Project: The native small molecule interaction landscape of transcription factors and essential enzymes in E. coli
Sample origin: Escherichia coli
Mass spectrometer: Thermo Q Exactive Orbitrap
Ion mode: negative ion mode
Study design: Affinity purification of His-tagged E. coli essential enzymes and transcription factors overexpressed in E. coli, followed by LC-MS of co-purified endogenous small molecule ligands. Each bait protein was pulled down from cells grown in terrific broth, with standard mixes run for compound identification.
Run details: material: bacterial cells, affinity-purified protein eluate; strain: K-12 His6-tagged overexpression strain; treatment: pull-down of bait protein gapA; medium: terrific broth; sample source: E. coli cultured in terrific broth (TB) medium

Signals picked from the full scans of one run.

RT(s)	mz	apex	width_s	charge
65	931.191	2.6e5	8	-
65	628.828	2.6e5	8	-
65	673.794	2.5e5	7	-
65	1104.637	2.5e5	7	-
65	790.073	2.5e5	7	-
65	804.743	2.5e5	6	2
65	336.912	2.4e5	17	-
65	838.390	2.4e5	5	3
65	645.295	2.4e5	6	-
65	1004.168	2.3e5	8	-
65	567.829	2.3e5	7	-
65	156.954	2.3e5	7	-
65	626.809	2.3e5	10	-
65	877.220	2.2e5	7	-
65	164.955	2.1e5	26	-
65	302.931	2.1e5	7	-
65	1078.645	2.1e5	8	-
65	1268.574	2.0e5	12	-
65	1182.609	2.0e5	7	-
65	1016.170	2.0e5	9	-
65	822.054	2.0e5	9	-
65	705.771	2.0e5	10	-
65	1118.612	1.9e5	9	-
65	547.870	1.9e5	7	-
65	1177.937	1.9e5	8	-
65	642.807	1.9e5	7	-
65	1072.637	1.9e5	12	-
65	1002.002	1.9e5	7	-
65	278.959	1.8e5	9	-
65	870.731	1.8e5	10	-
65	540.824	1.7e5	8	-
65	840.758	1.7e5	9	-
65	165.984	1.7e5	7	-
65	576.835	1.7e5	10	-
65	124.982	1.7e5	14	-
65	293.176	1.6e5	14	-
65	928.018	1.6e5	7	-
65	1215.596	1.6e5	8	-
65	741.762	1.5e5	6	-
67	824.725	8.2e6	12	1
67	718.760	6.3e6	12	1
67	930.689	5.2e6	12	1
67	122.966	4.9e6	27	-
67	190.954	4.3e6	21	-
67	665.778	4.1e6	12	1
67	362.891	3.8e6	15	-
67	652.789	3.4e6	13	1
67	632.792	3.1e6	10	1
67	738.757	2.7e6	10	1
67	402.883	2.7e6	15	-
67	184.967	2.2e6	32	-
67	758.753	2.0e6	13	1
67	791.738	2.0e6	10	1
67	166.956	1.9e6	22	-
67	908.705	1.6e6	12	-
67	480.852	1.5e6	19	-
67	508.848	1.4e6	14	-
67	1014.670	1.4e6	12	1
67	877.706	1.4e6	10	1
67	897.703	1.3e6	10	1
67	204.970	1.2e6	16	-
67	646.790	1.1e6	9	-
67	950.684	1.1e6	10	1
67	310.935	9.6e5	14	-
67	614.813	9.5e5	10	-
67	680.784	8.8e5	10	-
67	789.403	8.4e5	7	-
67	838.056	7.9e5	8	-
67	1142.616	7.8e5	10	1
67	270.942	7.6e5	16	-
67	860.045	7.6e5	9	-
67	754.081	7.4e5	8	-
67	666.280	6.8e5	9	1
67	895.367	6.7e5	8	-
67	804.242	6.7e5	8	1
67	732.091	6.5e5	7	-
67	613.297	6.4e5	12	-
67	692.781	6.3e5	13	-
67	416.899	6.3e5	13	-
67	593.808	5.8e5	9	-
67	686.275	5.8e5	10	2
67	767.412	5.7e5	8	-
67	944.019	5.5e5	6	-
67	112.984	5.5e5	14	-
67	258.942	5.4e5	14	-
67	364.906	5.2e5	10	-
67	772.243	4.9e5	7	-
67	482.871	4.8e5	8	-
67	739.257	4.7e5	9	2
67	633.293	4.5e5	10	2
67	1120.629	4.3e5	7	-
67	1001.331	4.0e5	6	-
67	430.878	3.9e5	13	-
67	789.736	3.9e5	7	-
67	792.238	3.9e5	9	2
67	269.927	3.5e5	21	-
67	522.864	3.5e5	10	-
67	845.220	3.3e5	9	2
67	917.699	3.2e5	9	-
67	706.779	3.2e5	9	-
67	979.341	3.1e5	8	3
67	931.359	3.0e5	7	-
67	898.203	2.9e5	9	2
67	825.059	2.9e5	6	3
67	1085.304	2.9e5	6	-
67	244.963	2.9e5	16	-
67	812.066	2.9e5	5	-
67	1049.984	2.8e5	7	-
67	128.979	2.8e5	10	-
67	647.291	2.8e5	7	-
67	408.883	2.7e5	8	-
67	951.186	2.7e5	9	2
67	536.842	2.6e5	10	-
67	378.922	2.5e5	12	-
67	847.387	2.4e5	5	-
67	733.765	2.2e5	6	-
67	146.024	2.1e5	62	-
67	794.745	1.9e5	8	-
67	1057.152	1.9e5	7	-
67	134.972	1.8e5	13	-
67	1010.673	1.8e5	6	-
67	444.894	1.7e5	10	-
67	808.720	1.6e5	10	-
67	586.817	1.6e5	14	-
68	400.867	2.2e7	19	1
68	334.896	1.7e7	20	1
68	612.796	1.0e7	13	1
68	440.860	7.5e6	19	1
68	367.881	7.5e6	16	1
68	294.903	7.2e6	21	1
68	347.885	6.2e6	16	-
68	506.831	5.9e6	18	1
68	546.824	5.7e6	16	1
68	296.919	4.5e6	15	-
68	188.938	4.4e6	28	-
68	256.926	3.3e6	19	-
68	559.814	3.1e6	10	1
68	468.855	2.1e6	14	-
68	312.914	1.8e6	22	-
68	144.974	1.8e6	12	-
68	579.809	1.5e6	12	1
68	230.947	1.5e6	22	-
68	453.850	1.1e6	15	-
68	376.906	8.4e5	13	-
68	401.369	8.3e5	16	-
68	683.439	7.8e5	7	-
68	368.383	7.1e5	15	2
68	484.850	6.8e5	21	-
68	526.828	6.4e5	12	-
68	348.387	5.6e5	18	-
68	696.776	5.2e5	9	-
68	601.805	4.8e5	9	-
68	1098.653	4.1e5	10	-
68	707.768	4.0e5	9	-
68	590.814	3.6e5	15	-
68	855.724	3.4e5	8	-
68	216.968	3.3e5	12	-
68	387.878	3.2e5	18	-
68	749.761	3.0e5	9	-
68	381.880	2.8e5	12	-
68	389.876	2.6e5	12	-
68	780.761	2.3e5	9	-
68	803.069	2.1e5	7	-
68	580.311	2.0e5	10	2
68	163.962	2.0e5	25	-
68	1085.631	2.0e5	9	-
68	683.772	2.0e5	7	-
68	335.397	1.9e5	13	-
68	833.744	1.8e5	9	-
69	314.899	6.9e5	18	-
69	165.040	5.9e5	23	-
69	272.921	4.5e5	28	-
69	343.896	2.9e5	16	-
69	354.892	2.7e5	16	-
69	246.942	2.0e5	13	-
69	270.920	1.7e5	16	-
69	376.884	1.4e5	7	-
70	228.931	1.8e7	25	1
70	268.924	1.0e7	23	-
70	555.807	6.1e5	15	-
70	119.052	2.5e5	21	-
71	162.959	1.7e7	27	-
71	140.977	1.5e6	29	-
71	202.952	1.3e6	27	-
71	396.861	3.1e5	19	-
71	442.866	2.0e5	18	-
71	164.963	1.9e5	25	-
71	211.952	1.8e5	22	-
71	436.844	1.7e5	20	-
71	370.872	1.6e5	21	-
72	206.949	1.8e6	27	-
72	135.893	7.8e5	21	-
72	277.924	3.1e5	21	-
72	171.959	2.2e5	20	-
72	293.920	1.7e5	7	-
72	237.931	1.6e5	19	-
72	125.899	1.5e5	13	-
74	348.887	2.3e5	18	-
74	264.908	1.4e5	23	-
77	134.893	6.7e6	21	-
